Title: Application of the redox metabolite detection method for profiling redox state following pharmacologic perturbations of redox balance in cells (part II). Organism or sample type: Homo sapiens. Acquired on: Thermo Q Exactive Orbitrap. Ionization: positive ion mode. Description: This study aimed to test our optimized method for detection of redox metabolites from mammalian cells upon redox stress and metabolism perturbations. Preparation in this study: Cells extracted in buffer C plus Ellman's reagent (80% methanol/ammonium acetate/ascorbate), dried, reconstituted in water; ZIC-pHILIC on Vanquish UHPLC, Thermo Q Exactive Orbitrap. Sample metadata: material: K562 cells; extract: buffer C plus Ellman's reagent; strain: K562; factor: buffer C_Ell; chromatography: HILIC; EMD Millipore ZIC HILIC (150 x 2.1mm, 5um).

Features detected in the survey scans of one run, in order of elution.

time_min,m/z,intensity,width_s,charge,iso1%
6.99,357.282,5.4e4,9,-,-
6.99,213.094,5.3e4,13,-,-
6.99,154.086,5.1e4,9,-,-
6.99,200.184,4.8e4,15,-,-
7.03,299.118,9.7e5,17,1,9
7.03,451.006,2.5e5,37,-,-
7.03,170.117,2.2e5,17,-,-
7.03,153.040,1.7e5,13,-,-
7.03,197.053,1.3e5,11,-,-
7.03,277.136,1.1e5,13,-,-
7.03,145.097,8.0e4,9,-,-
7.03,163.075,7.6e4,39,-,-
7.03,170.085,7.0e4,9,-,-
7.03,469.017,6.8e4,22,-,-
7.03,538.004,6.8e4,13,-,-
7.03,175.043,5.9e4,35,-,-
7.03,74.060,5.4e4,11,-,-
7.03,236.072,5.4e4,13,-,-
7.06,127.050,6.8e5,13,-,-
7.06,174.997,4.2e5,46,-,-
7.06,237.107,3.0e5,37,-,-
7.06,175.071,2.6e5,11,-,-
7.06,120.065,2.5e5,20,-,-
7.06,158.045,1.6e5,11,-,-
7.06,403.229,1.2e5,20,-,-
7.06,238.074,1.2e5,13,-,-
7.06,537.165,9.1e4,41,-,-
7.06,560.469,8.5e4,13,-,-
7.06,234.097,6.7e4,9,-,-
7.10,310.175,4.4e5,22,-,-
7.10,172.169,8.0e4,26,-,-
7.10,146.117,7.1e4,11,-,-
7.10,353.120,7.0e4,11,-,-
7.13,249.184,3.9e5,237,-,-
7.13,199.169,1.5e5,121,-,-
7.13,374.042,1.4e5,13,-,-
7.13,172.152,1.1e5,43,-,-
7.13,81.017,1.1e5,46,-,-
7.13,188.175,9.1e4,15,-,-
7.13,155.106,8.3e4,37,-,-
